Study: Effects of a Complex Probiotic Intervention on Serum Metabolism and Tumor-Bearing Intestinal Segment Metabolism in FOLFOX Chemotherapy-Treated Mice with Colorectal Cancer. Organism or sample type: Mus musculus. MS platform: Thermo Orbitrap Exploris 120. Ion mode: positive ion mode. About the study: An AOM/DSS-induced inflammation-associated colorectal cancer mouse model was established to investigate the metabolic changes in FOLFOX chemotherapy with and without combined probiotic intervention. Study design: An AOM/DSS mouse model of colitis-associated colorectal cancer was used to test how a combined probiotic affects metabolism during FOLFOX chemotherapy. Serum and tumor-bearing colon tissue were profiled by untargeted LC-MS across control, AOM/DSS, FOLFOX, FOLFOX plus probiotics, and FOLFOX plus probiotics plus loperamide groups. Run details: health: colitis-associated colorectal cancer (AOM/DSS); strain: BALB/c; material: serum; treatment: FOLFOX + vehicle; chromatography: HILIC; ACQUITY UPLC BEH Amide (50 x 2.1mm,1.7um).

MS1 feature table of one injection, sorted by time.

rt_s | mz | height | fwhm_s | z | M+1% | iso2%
123 | 786.600 | 2.7e6 | 7 | 1 | 47 | 23
123 | 492.249 | 2.6e6 | 3 | 1 | 22 | -
123 | 480.344 | 2.4e6 | 4 | 1 | 27 | -
123 | 760.584 | 2.0e6 | 7 | 1 | 46 | -
123 | 436.282 | 1.3e6 | 3 | - | - | -
123 | 813.684 | 1.2e6 | 4 | 1 | 52 | -
123 | 490.291 | 1.1e6 | 3 | 1 | 25 | -
123 | 506.264 | 1.0e6 | 3 | - | - | -
123 | 540.367 | 9.0e5 | 3 | - | - | -
123 | 834.601 | 8.5e5 | 7 | 1 | 55 | -
123 | 313.273 | 7.9e5 | 3 | - | - | -
123 | 137.046 | 7.7e5 | 3 | - | - | -
123 | 138.055 | 7.5e5 | 3 | - | - | -
123 | 563.332 | 6.7e5 | 4 | 1 | 27 | -
123 | 171.149 | 5.6e5 | 35 | - | - | -
123 | 784.583 | 5.4e5 | 7 | - | - | -
123 | 279.159 | 4.7e5 | 35 | - | - | -
123 | 466.293 | 4.6e5 | 3 | - | - | -
123 | 533.324 | 4.2e5 | 2 | - | - | -
123 | 929.553 | 4.0e5 | 3 | 1 | 62 | -
123 | 560.310 | 4.0e5 | 3 | - | - | -
123 | 650.395 | 3.9e5 | 5 | 2 | 48 | -
123 | 264.108 | 3.8e5 | 6 | - | - | -
123 | 88.076 | 3.8e5 | 34 | - | - | -
123 | 170.118 | 3.4e5 | 3 | - | - | -
123 | 300.217 | 3.4e5 | 3 | - | - | -
123 | 725.556 | 2.5e5 | 5 | - | - | -
123 | 219.076 | 2.2e5 | 7 | - | - | -
123 | 540.446 | 2.0e5 | 7 | - | - | -
123 | 741.531 | 1.9e5 | 4 | - | - | -
123 | 614.485 | 1.7e5 | 13 | - | - | -
123 | 548.275 | 1.6e5 | 3 | - | - | -
123 | 84.081 | 1.6e5 | 9 | - | - | -
123 | 366.337 | 1.6e5 | 8 | - | - | -
123 | 88.022 | 1.4e5 | 33 | - | - | -
123 | 806.569 | 1.8e6 | 7 | 1 | 53 | 28
123 | 174.103 | 1.5e6 | 6 | - | - | -
123 | 231.141 | 1.4e6 | 3 | - | - | -
123 | 782.570 | 1.1e6 | 6 | 1 | 47 | -
123 | 810.601 | 1.0e6 | 7 | 1 | 49 | 29
123 | 466.329 | 8.5e5 | 3 | - | - | -
123 | 514.230 | 6.8e5 | 3 | - | - | -
123 | 100.039 | 6.7e5 | 21 | - | - | -
123 | 538.386 | 6.5e5 | 4 | - | - | -
123 | 498.257 | 5.7e5 | 3 | - | - | -
123 | 558.320 | 5.4e5 | 3 | - | - | -
123 | 452.277 | 5.3e5 | 3 | - | - | -
123 | 694.422 | 4.9e5 | 7 | 2 | 62 | -
123 | 526.351 | 4.5e5 | 3 | - | - | -
123 | 149.023 | 4.1e5 | 34 | - | - | -
123 | 909.545 | 3.7e5 | 6 | 1 | 63 | -
123 | 310.201 | 3.6e5 | 3 | - | - | -
123 | 490.327 | 3.5e5 | 3 | - | - | -
123 | 588.365 | 2.7e5 | 5 | - | - | -
123 | 104.071 | 2.3e5 | 33 | - | - | -
123 | 370.368 | 1.7e5 | 7 | - | - | -
123 | 628.500 | 1.5e5 | 7 | - | - | -
123 | 400.305 | 1.5e5 | 3 | - | - | -
123 | 188.128 | 1.4e5 | 3 | - | - | -
123 | 158.060 | 1.2e5 | 6 | - | - | -
124 | 288.217 | 2.9e6 | 3 | 1 | 15 | -
124 | 358.259 | 2.3e6 | 3 | 1 | 19 | -
124 | 927.534 | 7.0e5 | 4 | - | - | -
124 | 479.230 | 5.1e5 | 5 | 1 | 28 | -
124 | 926.522 | 4.1e5 | 4 | - | - | -
124 | 211.039 | 3.4e5 | 7 | - | - | -
124 | 920.587 | 3.3e5 | 3 | - | - | -
124 | 452.313 | 3.0e5 | 3 | - | - | -
124 | 402.321 | 2.7e5 | 3 | - | - | -
124 | 140.118 | 2.2e5 | 33 | - | - | -
124 | 570.458 | 2.1e5 | 15 | - | - | -
124 | 128.071 | 2.1e5 | 34 | - | - | -
124 | 947.502 | 1.7e5 | 3 | - | - | -
124 | 315.134 | 1.7e5 | 4 | - | - | -
124 | 191.082 | 1.5e5 | 20 | - | - | -
124 | 137.107 | 1.5e5 | 33 | - | - | -
125 | 85.076 | 4.8e5 | 16 | - | - | -
125 | 274.274 | 4.6e5 | 34 | - | - | -
125 | 606.319 | 4.5e5 | 3 | - | - | -
125 | 566.323 | 3.4e5 | 5 | 1 | 40 | -
125 | 622.291 | 3.3e5 | 3 | - | - | -
125 | 658.287 | 2.6e5 | 4 | - | - | -
125 | 672.911 | 2.3e5 | 7 | - | - | -
125 | 72.081 | 2.1e5 | 34 | - | - | -
125 | 188.023 | 1.9e5 | 5 | - | - | -
125 | 169.076 | 1.9e5 | 18 | - | - | -
125 | 129.102 | 1.7e5 | 14 | - | - | -
125 | 102.055 | 1.6e5 | 32 | - | - | -
125 | 135.003 | 1.5e5 | 7 | - | - | -
125 | 92.037 | 1.5e5 | 34 | - | - | -
125 | 127.087 | 1.2e5 | 16 | - | - | -
125 | 146.060 | 7.8e4 | 16 | - | - | -
125 | 454.329 | 2.2e6 | 3 | 1 | 26 | -
125 | 240.102 | 1.8e6 | 5 | 1 | 16 | -
125 | 440.314 | 1.6e6 | 3 | 1 | 24 | -
125 | 716.436 | 3.9e5 | 8 | 2 | 69 | -
125 | 130.065 | 2.1e5 | 19 | - | - | -
125 | 410.291 | 2.1e5 | 3 | - | - | -
125 | 87.055 | 2.0e5 | 33 | - | - | -
125 | 385.342 | 1.8e5 | 3 | - | - | -
125 | 166.086 | 1.6e5 | 7 | - | - | -
125 | 196.080 | 1.5e5 | 3 | - | - | -
125 | 161.071 | 1.4e5 | 21 | - | - | -
125 | 170.012 | 1.2e5 | 6 | - | - | -
125 | 195.061 | 1.2e5 | 5 | - | - | -
125 | 96.922 | 7.1e4 | 8 | - | - | -
125 | 202.180 | 6.1e4 | 31 | - | - | -
126 | 118.032 | 6.6e5 | 16 | - | - | -
126 | 552.403 | 4.5e5 | 3 | - | - | -
126 | 538.351 | 4.2e5 | 4 | - | - | -
126 | 128.082 | 3.6e5 | 29 | - | - | -
126 | 583.255 | 3.2e5 | 6 | 1 | 36 | -
126 | 177.066 | 2.7e5 | 27 | - | - | -
126 | 99.055 | 2.5e5 | 32 | - | - | -
126 | 158.129 | 2.0e5 | 33 | - | - | -
126 | 526.431 | 1.7e5 | 20 | - | - | -
126 | 228.196 | 1.7e5 | 22 | - | - | -
126 | 356.243 | 1.6e5 | 4 | - | - | -
126 | 184.003 | 1.5e5 | 13 | - | - | -
126 | 146.081 | 1.1e5 | 3 | - | - | -
126 | 172.087 | 1.1e5 | 25 | - | - | -
126 | 189.114 | 1.0e5 | 13 | - | - | -
126 | 287.205 | 9.1e4 | 5 | - | - | -
126 | 145.097 | 9.1e4 | 14 | - | - | -
126 | 106.032 | 9.0e4 | 26 | - | - | -
126 | 112.896 | 8.8e4 | 16 | - | - | -
126 | 107.967 | 8.3e4 | 32 | - | - | -
126 | 106.040 | 7.8e4 | 20 | - | - | -
126 | 244.191 | 5.7e4 | 25 | - | - | -
127 | 114.066 | 6.3e5 | 34 | - | - | -
127 | 534.320 | 5.4e5 | 3 | 1 | 32 | -
127 | 135.092 | 2.4e5 | 13 | - | - | -
127 | 332.218 | 2.3e5 | 3 | - | - | -
127 | 162.066 | 1.8e5 | 13 | - | - | -
127 | 124.039 | 1.5e5 | 2 | - | - | -
127 | 149.071 | 1.1e5 | 31 | - | - | -
127 | 438.379 | 8.0e4 | 27 | - | - | -
127 | 275.278 | 7.7e4 | 30 | - | - | -
127 | 276.196 | 7.3e4 | 6 | - | - | -
127 | 168.066 | 7.2e4 | 23 | - | - | -
127 | 170.097 | 6.6e4 | 45 | - | - | -
127 | 283.175 | 5.7e4 | 41 | - | - | -
127 | 524.278 | 8.7e5 | 3 | 1 | 30 | -
127 | 86.097 | 6.6e5 | 15 | - | - | -
127 | 562.349 | 5.6e5 | 3 | 1 | 29 | 14
127 | 279.134 | 4.2e5 | 2 | - | - | -
127 | 97.076 | 3.6e5 | 34 | - | - | -
127 | 439.365 | 3.4e5 | 3 | - | - | -
127 | 84.044 | 3.3e5 | 29 | - | - | -
127 | 738.449 | 2.9e5 | 12 | 2 | 73 | -
127 | 319.127 | 2.5e5 | 3 | - | - | -
127 | 542.288 | 2.4e5 | 3 | - | - | -
127 | 101.071 | 2.2e5 | 32 | - | - | -
127 | 335.100 | 1.7e5 | 3 | - | - | -
127 | 140.082 | 1.2e5 | 30 | - | - | -
127 | 115.050 | 1.2e5 | 18 | - | - | -
127 | 536.372 | 1.2e5 | 3 | - | - | -
127 | 180.066 | 8.7e4 | 3 | - | - | -
127 | 95.060 | 7.8e4 | 29 | - | - | -
127 | 88.051 | 6.7e4 | 30 | - | - | -
128 | 122.071 | 6.6e5 | 27 | - | - | -
128 | 286.201 | 5.8e5 | 5 | - | - | -
128 | 512.372 | 4.5e5 | 3 | - | - | -
128 | 258.109 | 4.2e5 | 4 | - | - | -
128 | 1005.040 | 3.8e5 | 2 | - | - | -
128 | 126.066 | 3.6e5 | 5 | - | - | -
128 | 374.290 | 1.3e5 | 3 | - | - | -
128 | 296.064 | 1.3e5 | 3 | - | - | -
128 | 377.113 | 1.3e5 | 3 | - | - | -
128 | 280.090 | 1.1e5 | 3 | - | - | -
128 | 206.118 | 9.5e4 | 3 | - | - | -
128 | 230.248 | 8.6e4 | 15 | - | - | -
128 | 85.029 | 7.5e4 | 11 | - | - | -
128 | 202.108 | 7.1e4 | 4 | - | - | -
128 | 111.066 | 5.9e4 | 30 | - | - | -
128 | 183.077 | 5.2e4 | 17 | - | - | -
129 | 125.071 | 1.5e6 | 33 | - | - | -
129 | 382.259 | 2.2e5 | 4 | - | - | -
129 | 510.320 | 1.7e5 | 3 | - | - | -
129 | 344.243 | 1.4e5 | 3 | - | - | -
129 | 186.113 | 1.3e5 | 6 | - | - | -
129 | 132.077 | 1.1e5 | 19 | - | - | -
129 | 179.118 | 1.1e5 | 32 | - | - | -
129 | 139.123 | 9.1e4 | 31 | - | - | -
129 | 101.107 | 8.9e4 | 14 | - | - | -
129 | 187.071 | 8.0e4 | 30 | - | - | -
129 | 135.044 | 6.8e4 | 16 | - | - | -
129 | 147.055 | 6.3e4 | 30 | - | - | -
129 | 187.047 | 6.3e4 | 5 | - | - | -
129 | 204.077 | 6.3e4 | 28 | - | - | -
129 | 266.173 | 5.1e4 | 29 | - | - | -
129 | 170.071 | 4.8e4 | 16 | - | - | -
129 | 160.987 | 4.5e4 | 6 | - | - | -
129 | 413.349 | 4.9e5 | 3 | - | - | -
129 | 500.278 | 3.9e5 | 3 | - | - | -
129 | 274.201 | 2.6e5 | 4 | - | - | -
129 | 496.378 | 7.4e4 | 4 | - | - | -
129 | 123.092 | 5.3e4 | 27 | - | - | -
130 | 160.133 | 6.8e5 | 4 | 1 | 10 | -
130 | 273.048 | 4.8e5 | 4 | - | - | -
130 | 257.074 | 2.6e5 | 4 | - | - | -
131 | 358.259 | 2.2e6 | 3 | 1 | 21 | -
131 | 164.993 | 2.5e5 | 3 | - | - | -
131 | 760.462 | 2.0e5 | 11 | 2 | 75 | -
131 | 486.379 | 2.0e5 | 3 | - | - | -
131 | 150.064 | 1.9e5 | 28 | - | - | -
131 | 225.055 | 1.8e5 | 3 | - | - | -
131 | 284.186 | 1.2e5 | 4 | - | - | -
131 | 333.171 | 7.9e4 | 3 | - | - | -
131 | 391.284 | 7.7e4 | 44 | - | - | -
131 | 275.047 | 6.4e4 | 3 | - | - | -
131 | 588.294 | 4.5e4 | 5 | - | - | -
131 | 512.335 | 1.2e6 | 4 | 1 | 29 | 4
131 | 426.322 | 9.9e5 | 4 | 1 | 25 | -
131 | 299.070 | 7.1e5 | 3 | - | - | -
131 | 283.096 | 6.1e5 | 3 | - | - | -
131 | 538.351 | 6.0e5 | 3 | 1 | 28 | -
131 | 149.019 | 4.5e5 | 4 | - | - | -
131 | 306.172 | 2.9e5 | 2 | - | - | -
131 | 184.028 | 2.8e5 | 4 | - | - | -
131 | 202.039 | 2.7e5 | 3 | - | - | -
131 | 609.364 | 2.7e5 | 3 | - | - | -
131 | 203.023 | 2.6e5 | 4 | - | - | -
131 | 355.263 | 1.8e5 | 4 | - | - | -
131 | 373.274 | 1.8e5 | 4 | - | - | -
131 | 247.013 | 1.2e5 | 4 | - | - | -
131 | 264.040 | 7.2e4 | 4 | - | - | -
132 | 534.319 | 1.0e6 | 3 | 1 | 29 | -
132 | 342.228 | 1.3e5 | 3 | - | - | -
132 | 372.275 | 8.9e4 | 4 | - | - | -
132 | 259.116 | 7.5e4 | 4 | - | - | -
132 | 166.038 | 6.9e4 | 25 | - | - | -
132 | 265.118 | 6.2e4 | 4 | - | - | -
132 | 113.107 | 5.6e4 | 27 | - | - | -
133 | 536.335 | 1.5e6 | 3 | 1 | 28 | -
133 | 139.048 | 2.0e5 | 25 | - | - | -
133 | 344.227 | 1.6e5 | 4 | - | - | -
133 | 782.475 | 1.6e5 | 11 | 2 | 84 | -
133 | 458.348 | 9.9e4 | 3 | - | - | -
133 | 113.046 | 8.4e4 | 31 | - | - | -
133 | 237.149 | 6.6e4 | 3 | - | - | -
133 | 185.071 | 6.0e4 | 6 | - | - | -
133 | 202.098 | 4.9e4 | 4 | - | - | -
134 | 146.027 | 4.4e5 | 4 | - | - | -
134 | 180.102 | 3.6e5 | 4 | - | - | -
134 | 804.488 | 1.3e5 | 10 | 2 | 67 | -
134 | 198.113 | 5.9e4 | 10 | - | - | -
134 | 376.143 | 4.8e4 | 3 | - | - | -
134 | 318.210 | 3.3e5 | 2 | - | - | -
134 | 680.305 | 5.1e4 | 3 | - | - | -
135 | 330.228 | 9.2e5 | 4 | 1 | 18 | -
135 | 542.338 | 1.5e5 | 5 | 3 | 90 | -
135 | 272.186 | 1.4e5 | 4 | - | - | -
135 | 512.986 | 6.9e4 | 6 | 3 | 69 | -
135 | 195.113 | 5.5e4 | 6 | - | - | -
136 | 108.056 | 2.8e6 | 22 | 1 | 6 | -
136 | 220.137 | 2.4e6 | 3 | - | - | -
136 | 266.075 | 1.7e6 | 4 | 1 | 9 | -
136 | 282.049 | 1.7e6 | 4 | 1 | 9 | 6
136 | 130.098 | 7.4e5 | 12 | 1 | 5 | -
136 | 203.110 | 7.3e5 | 3 | - | - | -
136 | 316.194 | 4.4e5 | 2 | - | - | -
136 | 194.037 | 3.0e5 | 3 | - | - | -
136 | 169.061 | 2.9e5 | 33 | - | - | -
136 | 131.082 | 2.4e5 | 31 | - | - | -
136 | 509.161 | 2.4e5 | 3 | - | - | -
136 | 267.059 | 2.3e5 | 4 | - | - | -
136 | 571.687 | 1.8e5 | 6 | 3 | 92 | -
136 | 557.012 | 1.8e5 | 6 | 3 | 89 | -
136 | 430.317 | 1.5e5 | 2 | - | - | -
136 | 172.097 | 1.3e5 | 4 | - | - | -
136 | 114.128 | 1.2e5 | 4 | - | - | -
136 | 527.661 | 1.2e5 | 6 | 3 | 93 | -
136 | 826.502 | 1.1e5 | 10 | 2 | 68 | -
136 | 170.129 | 8.4e4 | 14 | - | - | -
136 | 602.346 | 8.4e4 | 5 | - | - | -
136 | 367.026 | 6.4e4 | 3 | - | - | -
136 | 552.330 | 6.3e4 | 3 | - | - | -
136 | 389.992 | 4.7e4 | 3 | - | - | -
136 | 123.075 | 4.3e4 | 14 | - | - | -
137 | 97.040 | 4.6e5 | 23 | - | - | -
137 | 144.066 | 4.1e5 | 8 | - | - | -
137 | 81.045 | 3.4e5 | 33 | - | - | -
137 | 143.082 | 3.0e5 | 32 | - | - | -
137 | 102.066 | 2.7e5 | 16 | - | - | -
137 | 474.226 | 2.7e5 | 4 | - | - | -
137 | 586.363 | 1.0e5 | 8 | 3 | 108 | -
137 | 357.152 | 1.0e5 | 4 | - | - | -
137 | 206.118 | 8.3e4 | 4 | - | - | -
137 | 283.033 | 6.6e4 | 3 | - | - | -
137 | 343.045 | 6.4e4 | 3 | - | - | -
137 | 402.285 | 9.1e5 | 3 | 1 | 21 | -
137 | 512.372 | 4.8e5 | 3 | - | - | -
137 | 400.270 | 3.4e5 | 4 | - | - | -
137 | 152.071 | 2.0e5 | 20 | - | - | -
137 | 150.078 | 1.0e5 | 5 | - | - | -
137 | 624.375 | 8.2e4 | 5 | - | - | -
137 | 848.514 | 7.1e4 | 8 | 2 | 83 | -
137 | 280.163 | 6.5e4 | 17 | - | - | -
138 | 207.113 | 1.7e6 | 4 | 1 | 12 | -
138 | 190.086 | 1.5e6 | 3 | - | - | -
138 | 120.056 | 1.0e5 | 29 | - | - | -
138 | 328.212 | 8.2e4 | 3 | - | - | -
139 | 359.229 | 2.4e5 | 3 | - | - | -
139 | 285.131 | 1.6e5 | 3 | - | - | -
139 | 601.038 | 6.3e4 | 8 | 3 | 139 | -
140 | 258.109 | 3.2e5 | 4 | - | - | -
140 | 845.675 | 2.6e5 | 3 | 1 | 47 | -
140 | 236.165 | 1.9e5 | 5 | - | - | -
140 | 600.375 | 8.6e4 | 3 | - | - | -
140 | 478.198 | 8.2e4 | 12 | - | - | -
140 | 139.915 | 7.7e4 | 30 | - | - | -
140 | 870.526 | 4.5e4 | 7 | 2 | 75 | -
140 | 87.092 | 2.5e5 | 12 | - | - | -
140 | 155.118 | 9.3e4 | 32 | - | - | -
140 | 216.077 | 9.3e4 | 12 | - | - | -
140 | 250.108 | 6.0e4 | 29 | - | - | -
140 | 359.150 | 5.3e4 | 4 | - | - | -
140 | 119.064 | 5.2e4 | 11 | - | - | -
141 | 160.076 | 1.3e6 | 3 | - | - | -
141 | 177.102 | 6.1e5 | 3 | - | - | -
141 | 129.102 | 4.5e5 | 3 | - | - | -
141 | 70.029 | 3.2e5 | 30 | - | - | -
141 | 158.154 | 1.4e5 | 24 | - | - | -
141 | 108.048 | 1.1e5 | 3 | - | - | -
141 | 292.950 | 1.0e5 | 3 | - | - | -
141 | 276.976 | 8.9e4 | 3 | - | - | -
141 | 138.078 | 8.7e4 | 30 | - | - | -
141 | 250.038 | 8.4e4 | 3 | - | - | -
141 | 174.067 | 8.4e4 | 14 | - | - | -
141 | 615.714 | 5.5e4 | 7 | 3 | 81 | -
141 | 254.994 | 5.4e4 | 3 | - | - | -
141 | 133.076 | 5.2e4 | 23 | - | - | -
141 | 88.087 | 4.4e4 | 3 | - | - | -
142 | 85.076 | 5.9e5 | 4 | - | - | -
142 | 258.170 | 5.1e5 | 5 | 1 | 13 | -
142 | 817.644 | 1.9e5 | 2 | - | - | -
142 | 176.082 | 1.5e5 | 6 | - | - | -
142 | 316.212 | 1.4e5 | 7 | - | - | -
142 | 112.062 | 1.2e5 | 22 | - | - | -
142 | 139.098 | 8.0e4 | 5 | - | - | -
142 | 186.076 | 7.9e4 | 11 | - | - | -
142 | 412.267 | 6.7e4 | 8 | - | - | -
143 | 130.098 | 1.0e6 | 4 | - | - | -
143 | 260.053 | 4.9e5 | 10 | 1 | 9 | 7
143 | 112.087 | 2.2e5 | 14 | - | - | -
143 | 263.139 | 2.0e5 | 2 | - | - | -
143 | 318.228 | 7.2e4 | 3 | - | - | -
143 | 174.113 | 6.1e4 | 3 | - | - | -
143 | 253.118 | 4.5e4 | 6 | - | - | -
144 | 290.179 | 1.5e5 | 3 | - | - | -
144 | 546.327 | 5.1e4 | 4 | - | - | -
144 | 142.061 | 4.8e4 | 9 | - | - | -
144 | 404.301 | 4.6e4 | 5 | - | - | -
144 | 248.103 | 4.5e4 | 7 | - | - | -
144 | 332.243 | 1.2e5 | 3 | - | - | -
144 | 96.045 | 4.6e4 | 25 | - | - | -
145 | 244.079 | 9.9e5 | 8 | 1 | 9 | -
145 | 175.087 | 7.3e5 | 5 | 1 | 10 | -
145 | 192.113 | 5.8e5 | 5 | 1 | 11 | -
145 | 172.063 | 3.3e5 | 5 | - | - | -
145 | 204.087 | 2.9e5 | 9 | - | - | -
145 | 188.092 | 2.0e5 | 3 | - | - | -
145 | 210.074 | 1.8e5 | 3 | - | - | -
145 | 176.147 | 1.6e5 | 3 | - | - | -
145 | 245.100 | 1.3e5 | 3 | - | - | -
145 | 191.095 | 1.2e5 | 5 | - | - | -
145 | 222.097 | 1.1e5 | 9 | - | - | -
145 | 155.061 | 7.9e4 | 4 | - | - | -
145 | 154.061 | 7.4e4 | 3 | - | - | -
145 | 223.118 | 6.3e4 | 3 | - | - | -
145 | 111.050 | 6.2e4 | 18 | - | - | -
145 | 279.039 | 5.0e4 | 7 | - | - | -
145 | 187.097 | 4.8e4 | 4 | - | - | -
145 | 282.014 | 4.5e4 | 8 | - | - | -
146 | 374.254 | 8.0e5 | 3 | - | - | -
146 | 388.216 | 3.1e5 | 4 | - | - | -
146 | 146.118 | 2.6e5 | 5 | - | - | -
146 | 326.146 | 2.3e5 | 3 | - | - | -
146 | 495.297 | 2.0e5 | 5 | 1 | 33 | -
146 | 229.155 | 1.9e5 | 5 | - | - | -
146 | 100.112 | 1.5e5 | 25 | - | - | -
146 | 153.063 | 9.9e4 | 20 | - | - | -
146 | 224.113 | 8.8e4 | 4 | - | - | -
146 | 198.051 | 5.2e4 | 8 | - | - | -
146 | 250.178 | 4.6e4 | 26 | - | - | -
147 | 108.056 | 2.4e6 | 4 | - | - | -
147 | 184.073 | 3.1e5 | 12 | - | - | -
147 | 288.253 | 1.9e5 | 4 | - | - | -
147 | 263.176 | 1.6e5 | 16 | - | - | -
147 | 238.094 | 1.6e5 | 4 | - | - | -
147 | 259.069 | 1.4e5 | 12 | - | - | -
147 | 151.087 | 1.4e5 | 14 | - | - | -
147 | 276.050 | 9.9e4 | 4 | - | - | -
147 | 82.053 | 8.0e4 | 23 | - | - | -
147 | 160.097 | 7.4e4 | 4 | - | - | -
147 | 260.076 | 7.3e4 | 4 | - | - | -
147 | 262.069 | 5.0e4 | 3 | - | - | -
147 | 361.274 | 2.4e6 | 2 | 1 | 25 | -
147 | 621.304 | 2.1e6 | 2 | - | - | -
